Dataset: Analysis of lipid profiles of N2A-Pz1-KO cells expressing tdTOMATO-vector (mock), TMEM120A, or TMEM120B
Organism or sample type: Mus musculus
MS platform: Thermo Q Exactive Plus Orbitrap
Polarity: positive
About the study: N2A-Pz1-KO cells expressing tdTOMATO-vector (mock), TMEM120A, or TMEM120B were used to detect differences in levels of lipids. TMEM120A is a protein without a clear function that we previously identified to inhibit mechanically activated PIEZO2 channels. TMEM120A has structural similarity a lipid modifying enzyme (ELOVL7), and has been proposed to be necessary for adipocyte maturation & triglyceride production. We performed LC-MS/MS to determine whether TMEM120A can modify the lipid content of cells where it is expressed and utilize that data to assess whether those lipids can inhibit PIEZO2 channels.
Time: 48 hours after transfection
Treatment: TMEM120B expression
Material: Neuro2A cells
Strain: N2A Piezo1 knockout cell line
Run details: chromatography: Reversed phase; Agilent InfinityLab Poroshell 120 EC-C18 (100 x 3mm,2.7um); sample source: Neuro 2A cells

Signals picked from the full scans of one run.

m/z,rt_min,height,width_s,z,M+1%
753.584,13.64,4.7e5,4,-,-
1138.857,13.64,2.4e5,4,-,-
771.596,13.64,2.2e5,3,-,-
759.070,13.65,5.2e5,6,-,-
633.425,13.66,5.0e5,5,2,97
1151.362,13.66,4.0e5,4,2,127
759.911,13.66,2.0e5,4,-,-
752.579,13.67,7.0e5,9,-,-
728.602,13.67,5.0e5,6,-,-
692.523,13.68,6.2e5,8,1,58
773.079,13.68,4.0e5,5,-,-
822.599,13.68,3.3e5,16,-,-
380.279,13.68,1.2e5,6,-,-
560.500,13.69,3.6e5,7,-,-
798.539,13.69,2.5e5,8,-,-
762.256,13.69,1.5e5,5,-,-
664.526,13.70,1.9e5,19,-,-
531.480,13.70,4.3e5,10,-,-
823.603,13.70,2.2e5,8,-,-
778.593,13.72,5.7e5,8,-,-
846.612,13.72,1.6e5,5,-,-
747.599,13.73,5.4e5,13,-,-
835.687,13.73,3.2e5,7,1,75
388.341,13.73,2.1e5,5,-,-
760.866,13.73,2.0e5,8,-,-
760.975,13.73,1.5e5,5,-,-
495.440,13.74,2.8e5,12,-,-
522.515,13.74,1.3e5,6,-,-
625.623,13.75,4.8e5,5,-,-
759.919,13.75,2.8e5,8,1,59
846.278,13.75,2.3e5,9,-,-
756.589,13.75,2.2e5,24,-,-
703.545,13.76,6.7e5,15,-,-
639.639,13.76,3.1e5,13,-,-
779.596,13.76,2.8e5,4,-,-
822.363,13.76,7.7e5,11,-,-
613.180,13.76,3.7e5,9,-,-
870.656,13.76,2.4e5,15,-,-
823.624,13.77,6.0e5,22,-,-
745.621,13.77,5.2e5,10,1,55
785.896,13.77,2.0e5,4,-,-
380.279,13.77,1.6e5,3,-,-
728.548,13.78,4.1e5,8,-,-
1164.872,13.78,3.1e5,8,-,-
801.325,13.78,3.0e5,12,-,-
819.658,13.78,2.5e5,6,-,-
760.813,13.78,2.4e5,11,-,-
888.722,13.79,7.9e5,11,1,59
765.599,13.79,2.2e5,12,-,-
533.883,13.79,2.1e5,4,-,-
875.713,13.79,1.7e5,5,-,-
565.538,13.80,3.1e5,9,-,-
798.092,13.81,4.5e5,5,-,-
860.615,13.82,7.0e5,9,-,-
734.596,13.82,5.2e5,4,-,-
362.224,13.82,4.1e5,9,-,-
690.541,13.82,3.4e5,6,1,57
432.331,13.82,3.3e5,16,-,-
550.628,13.82,2.9e5,8,-,-
818.341,13.82,2.8e5,3,-,-
764.314,13.82,2.2e5,9,-,-
760.965,13.82,1.9e5,7,-,-
873.703,13.83,7.1e5,12,1,67
557.496,13.83,4.8e5,9,-,-
933.259,13.83,4.5e5,8,-,-
797.590,13.83,6.1e5,7,-,-
462.342,13.83,4.7e5,16,-,-
360.180,13.83,2.4e5,16,-,-
789.335,13.84,7.1e5,10,-,-
776.557,13.84,5.8e5,12,-,-
808.642,13.84,5.4e5,10,-,-
861.618,13.84,5.1e5,8,-,-
448.326,13.84,4.6e5,11,-,-
379.251,13.84,3.0e5,11,-,-
864.631,13.85,4.8e5,9,-,-
848.636,13.85,3.6e5,4,1,55
870.620,13.85,2.4e5,12,-,-
781.556,13.85,2.0e5,5,-,-
765.633,13.85,1.6e5,6,-,-
949.283,13.86,4.0e5,5,-,-
782.604,13.86,2.9e5,10,-,-
833.265,13.86,2.7e5,7,-,-
807.694,13.86,2.1e5,4,-,-
564.534,13.87,4.5e5,10,-,-
777.562,13.87,3.3e5,11,-,-
814.533,13.87,3.3e5,11,1,72
821.710,13.87,2.7e5,6,1,83
399.250,13.87,2.2e5,13,-,-
383.203,13.87,1.6e5,3,-,-
577.518,13.87,1.4e5,2,-,-
834.656,13.88,3.3e5,9,-,-
765.087,13.88,2.3e5,4,-,-
865.634,13.89,3.0e5,15,-,-
558.500,13.89,1.7e5,3,-,-
403.232,13.89,1.5e5,6,-,-
805.612,13.89,3.0e5,7,-,-
309.226,13.89,2.3e5,23,-,-
824.614,13.90,4.1e5,14,-,-
809.648,13.90,2.9e5,12,-,-
552.535,13.90,2.4e5,5,-,-
544.493,13.90,2.1e5,9,-,-
858.597,13.90,1.7e5,4,-,-
791.342,13.91,2.3e5,9,-,-
797.652,13.91,2.0e5,3,-,-
537.535,13.92,8.1e5,9,-,-
541.538,13.92,2.7e5,8,-,-
638.655,13.92,2.5e5,5,-,-
717.526,13.92,1.6e5,5,-,-
847.725,13.93,7.2e5,8,-,-
777.608,13.93,3.9e5,9,-,-
818.568,13.93,3.8e5,9,1,65
804.610,13.93,3.5e5,11,-,-
488.467,13.93,2.2e5,7,-,-
816.551,13.93,2.2e5,10,-,-
678.542,13.94,7.9e5,10,-,-
743.575,13.94,7.2e5,12,-,-
833.709,13.94,4.5e5,6,1,54
771.634,13.94,2.0e5,5,-,-
778.095,13.94,1.9e5,3,-,-
724.601,13.95,2.3e5,7,-,-
785.624,13.95,2.0e5,3,-,-
449.329,13.95,1.5e5,9,-,-
747.260,13.95,1.2e5,4,-,-
618.566,13.96,5.4e5,17,-,-
583.529,13.96,3.1e5,7,-,-
366.263,13.96,1.2e5,4,-,-
582.508,13.96,7.1e5,11,-,-
538.538,13.96,3.2e5,10,-,-
745.956,13.96,1.8e5,5,-,-
540.535,13.97,7.4e5,9,-,-
626.655,13.98,6.6e5,6,1,49
848.728,13.98,4.0e5,11,-,-
660.540,13.98,3.7e5,11,-,-
679.546,13.98,3.2e5,10,-,-
862.631,13.99,7.8e5,10,1,58
547.517,13.99,4.4e5,3,-,-
583.512,13.99,2.9e5,6,-,-
452.482,13.99,2.2e5,7,-,-
591.946,13.99,1.2e5,3,-,-
612.639,14.00,4.8e5,6,-,-
784.620,14.00,4.2e5,7,-,-
686.199,14.00,3.6e5,5,-,-
880.330,14.00,3.0e5,9,-,-
529.461,14.00,2.9e5,9,-,-
898.249,14.00,2.0e5,9,-,-
563.518,14.00,1.0e5,7,-,-
798.626,14.01,7.2e5,9,-,-
484.450,14.01,5.3e5,9,-,-
749.296,14.01,2.1e5,3,-,-
781.617,14.01,2.0e5,7,-,-
1150.800,14.01,1.7e5,4,-,-
797.578,14.02,2.5e5,7,-,-
716.558,14.02,2.2e5,11,-,-
609.527,14.02,1.8e5,12,-,-
838.557,14.02,1.7e5,4,-,-
825.666,14.03,4.0e5,8,-,-
844.638,14.03,3.7e5,9,1,53
799.099,14.03,2.0e5,4,-,-
845.608,14.04,2.3e5,7,-,-
870.654,14.04,1.9e5,11,-,-
687.199,14.04,1.6e5,3,-,-
789.318,14.04,1.6e5,3,-,-
800.106,14.05,8.0e5,7,-,-
889.735,14.05,7.4e5,8,1,59
756.633,14.05,6.4e5,5,-,-
685.202,14.05,4.1e5,10,-,-
888.325,14.05,3.1e5,9,-,-
876.723,14.05,2.8e5,8,-,-
779.102,14.05,2.8e5,10,-,-
920.636,14.05,2.3e5,18,-,-
850.678,14.06,6.8e5,10,-,-
873.639,14.06,4.2e5,21,-,-
482.512,14.06,2.2e5,7,-,-
860.635,14.06,1.1e5,4,-,-
632.524,14.07,2.1e5,7,-,-
724.514,14.07,1.8e5,3,-,-
779.592,14.08,2.6e5,4,-,-
481.508,14.08,6.5e5,10,-,-
1175.813,14.08,2.1e5,4,-,-
549.543,14.08,1.8e5,12,-,-
365.338,14.09,2.3e5,9,-,-
780.609,14.09,2.1e5,13,-,-
851.681,14.09,1.7e5,4,-,-
805.357,14.10,6.6e5,11,-,-
737.545,14.10,5.3e5,12,-,-
723.510,14.10,2.5e5,10,-,-
619.569,14.10,2.3e5,17,-,-
792.645,14.10,2.1e5,8,-,-
793.629,14.10,1.8e5,13,-,-
762.626,14.11,7.3e5,10,-,-
875.719,14.11,4.2e5,10,-,-
778.589,14.11,4.0e5,6,1,56
820.583,14.11,3.8e5,21,-,-
850.651,14.11,2.6e5,15,-,-
787.913,14.11,1.5e5,10,-,-
360.180,14.11,1.3e5,6,-,-
756.579,14.12,7.5e5,7,-,-
787.658,14.12,6.0e5,11,-,-
826.630,14.12,5.5e5,13,1,54
608.524,14.12,3.7e5,15,-,-
541.482,14.12,3.4e5,8,-,-
801.110,14.12,2.1e5,5,-,-
721.505,14.12,2.1e5,11,1,51
495.243,14.12,1.2e5,5,-,-
789.335,14.13,4.9e5,9,-,-
813.115,14.13,3.7e5,6,-,-
806.361,14.13,2.7e5,7,-,-
563.464,14.13,2.5e5,9,-,-
832.262,14.13,1.8e5,6,-,-
722.526,14.13,1.6e5,10,-,-
738.548,14.13,1.6e5,11,-,-
722.559,14.13,1.1e5,6,-,-
524.475,14.14,4.0e5,10,-,-
848.628,14.14,2.9e5,4,-,-
629.529,14.14,1.3e5,4,-,-
605.549,14.15,3.2e5,6,-,-
982.269,14.15,3.0e5,9,-,-
499.471,14.15,2.3e5,8,-,-
808.664,14.15,1.5e5,10,-,-
776.616,14.15,8.0e5,14,-,-
799.605,14.15,6.5e5,10,-,-
806.625,14.16,4.3e5,12,1,72
548.539,14.16,3.6e5,11,-,-
782.649,14.16,2.1e5,11,-,-
658.561,14.16,2.1e5,7,-,-
818.566,14.16,1.9e5,14,-,-
777.558,14.16,1.9e5,11,-,-
564.467,14.16,1.7e5,8,-,-
551.310,14.16,1.4e5,8,-,-
874.687,14.17,4.8e5,13,1,67
847.688,14.17,2.8e5,6,-,-
821.586,14.17,2.4e5,13,-,-
645.585,14.17,1.8e5,11,-,-
732.607,14.17,1.2e5,8,-,-
774.655,14.18,4.3e5,6,1,31
1020.345,14.18,1.9e5,8,-,-
667.465,14.18,1.8e5,9,-,-
516.498,14.18,1.7e5,6,-,-
834.655,14.18,1.4e5,7,-,-
792.589,14.19,9.0e4,6,-,-
560.515,14.20,4.9e5,9,-,-
946.717,14.20,1.9e5,11,-,-
596.524,14.20,1.3e5,8,-,-
567.497,14.21,2.9e5,9,-,-
694.495,14.21,1.8e5,11,-,-
644.581,14.21,4.0e5,8,-,-
605.533,14.21,2.3e5,6,-,-
972.733,14.21,2.0e5,8,-,-
832.640,14.21,1.8e5,4,1,75
896.634,14.21,1.7e5,19,-,-
757.620,14.21,1.6e5,4,-,-
849.740,14.21,1.6e5,5,-,-
763.310,14.21,1.4e5,7,-,-
315.122,14.21,1.2e5,9,-,-
587.534,14.21,1.0e5,8,-,-
777.619,14.22,4.9e5,9,1,24
550.490,14.22,3.8e5,8,1,21
314.276,14.22,2.0e5,9,-,-
780.110,14.22,1.2e5,3,-,-
632.524,14.22,1.1e5,9,-,-
948.725,14.22,1.1e5,8,-,-
550.628,14.22,1.0e5,10,-,-
589.479,14.23,3.8e5,9,1,45
819.592,14.23,2.2e5,4,-,-
860.672,14.23,1.3e5,12,-,-
625.967,14.23,1.3e5,5,-,-
568.500,14.23,1.1e5,11,-,-
888.646,14.23,1.1e5,4,-,-
654.602,14.23,9.6e4,5,-,-
878.683,14.24,2.1e5,17,-,-
689.643,14.24,1.6e5,11,-,-
332.330,14.24,8.2e4,4,-,-
592.565,14.25,6.9e5,10,1,44
659.543,14.25,2.3e5,8,-,-
1077.307,14.25,1.8e5,3,-,-
761.219,14.25,1.6e5,9,-,-
758.221,14.26,7.3e5,10,1,67
823.602,14.26,2.7e5,15,-,-
973.736,14.26,1.9e5,8,-,-
574.554,14.26,1.3e5,9,-,-
862.688,14.26,1.3e5,9,-,-
922.651,14.26,1.3e5,13,-,-
549.487,14.27,6.9e5,10,-,-
718.597,14.27,5.1e5,11,1,51
865.650,14.27,4.3e5,13,-,-
752.632,14.27,2.0e5,12,-,-
892.662,14.27,1.9e5,11,-,-
367.335,14.27,1.2e5,9,-,-
650.004,14.27,1.1e5,21,-,-
877.661,14.27,1.1e5,8,-,-
580.566,14.27,1.4e5,13,-,-
947.721,14.27,1.3e5,4,-,-
606.508,14.27,9.0e4,5,-,-
516.498,14.27,8.5e4,6,-,-
311.257,14.28,2.8e5,9,-,-
1060.280,14.28,1.9e5,10,1,52
905.351,14.28,1.9e5,8,-,-
537.487,14.28,1.2e5,12,-,-
340.292,14.28,9.4e4,10,-,-
1179.834,14.28,9.0e4,6,-,-
613.549,14.28,8.7e4,10,-,-
842.652,14.29,6.9e5,9,-,-
822.600,14.29,5.4e5,12,-,-
658.540,14.29,4.5e5,8,-,-
778.648,14.29,4.2e5,13,-,-
760.218,14.29,3.4e5,10,-,-
646.561,14.29,1.8e5,8,-,-
974.740,14.29,1.4e5,8,-,-
876.658,14.30,3.5e5,19,-,-
758.595,14.30,3.3e5,4,-,-
589.418,14.30,1.9e5,8,-,-
846.599,14.30,1.1e5,5,-,-
889.328,14.30,1.1e5,7,-,-
825.683,14.30,9.3e4,11,-,-
463.345,14.30,9.1e4,12,-,-
723.598,14.30,8.4e4,6,-,-
634.539,14.31,7.7e5,10,1,54
495.524,14.31,2.1e5,12,-,-
875.755,14.31,2.0e5,11,-,-
793.118,14.31,1.7e5,5,-,-
593.513,14.31,1.3e5,10,-,-
496.527,14.31,1.2e5,7,-,-
597.936,14.31,1.0e5,19,-,-
500.370,14.31,1.0e5,8,-,-
694.597,14.32,2.3e5,10,-,-
1178.831,14.32,2.2e5,10,-,-
826.657,14.32,1.7e5,6,-,-
832.688,14.32,1.4e5,12,-,-
744.610,14.32,1.0e5,3,-,-
750.542,14.32,8.9e4,8,-,-
809.649,14.33,3.4e5,15,-,-
699.255,14.33,1.9e5,9,1,61
666.686,14.33,1.5e5,8,1,42
740.520,14.33,1.4e5,8,-,-
689.574,14.33,1.4e5,11,-,-
893.666,14.33,1.3e5,6,-,-
572.524,14.34,4.5e5,11,1,40
615.495,14.34,2.4e5,12,1,44
861.740,14.34,1.7e5,11,-,-
900.667,14.34,1.6e5,19,1,69
708.580,14.34,1.6e5,7,-,-
685.558,14.34,1.2e5,10,-,-
647.564,14.34,8.3e4,6,-,-
611.560,14.34,7.9e5,15,-,-
735.597,14.34,2.9e5,11,-,-
662.561,14.34,2.0e5,8,-,-
833.709,14.34,1.5e5,14,-,-
891.665,14.34,1.3e5,19,-,-
403.232,14.34,8.1e4,3,-,-
851.691,14.35,6.8e5,13,-,-
825.654,14.35,5.7e5,14,-,-
1177.828,14.35,2.8e5,11,-,-
698.254,14.35,2.8e5,10,-,-
808.641,14.35,1.6e5,10,-,-
652.670,14.35,1.3e5,6,-,-
480.513,14.35,1.1e5,7,-,-
962.294,14.35,8.3e4,4,-,-
704.576,14.35,8.0e4,3,-,-
848.651,14.36,3.5e5,12,1,56
684.555,14.36,2.4e5,11,-,-
720.613,14.36,1.2e5,13,-,-
542.513,14.36,1.1e5,14,-,-
695.600,14.36,1.0e5,10,-,-
890.739,14.36,8.4e4,4,-,-
876.760,14.37,2.0e5,8,-,-
670.597,14.37,1.7e5,12,-,-
522.596,14.37,8.4e4,5,-,-
844.643,14.38,2.9e5,11,1,80
852.694,14.38,2.3e5,10,-,-
744.613,14.38,1.1e5,4,-,-
591.550,14.38,1.1e5,4,-,-
624.420,14.38,8.5e4,5,-,-
792.638,14.39,7.8e5,12,1,24
878.710,14.39,1.4e5,12,-,-
806.604,14.39,1.4e5,16,-,-
719.600,14.39,1.4e5,5,-,-
819.693,14.39,1.2e5,7,-,-
835.664,14.40,6.5e5,16,-,-
604.577,14.40,2.9e5,10,-,-
786.671,14.40,1.5e5,11,-,-
553.566,14.40,1.3e5,9,-,-
792.668,14.40,1.1e5,11,-,-
833.691,14.40,8.8e4,4,-,-
596.644,14.40,8.1e4,8,-,-
810.652,14.40,1.5e5,11,-,-
766.653,14.40,1.0e5,8,-,-
598.540,14.41,8.0e5,10,1,37
612.564,14.41,3.3e5,9,-,-
509.540,14.41,2.1e5,11,-,-
688.571,14.41,2.1e5,16,-,-
714.587,14.41,1.7e5,13,-,-
588.557,14.41,1.5e5,8,-,-
682.576,14.41,1.2e5,3,-,-
845.607,14.41,7.9e4,11,-,-
812.687,14.42,1.6e5,13,-,-
812.652,14.42,1.6e5,12,-,-
346.332,14.42,1.2e5,13,-,-
727.545,14.42,9.3e4,6,-,-
833.240,14.43,4.2e5,13,-,-
834.657,14.43,2.9e5,8,-,-
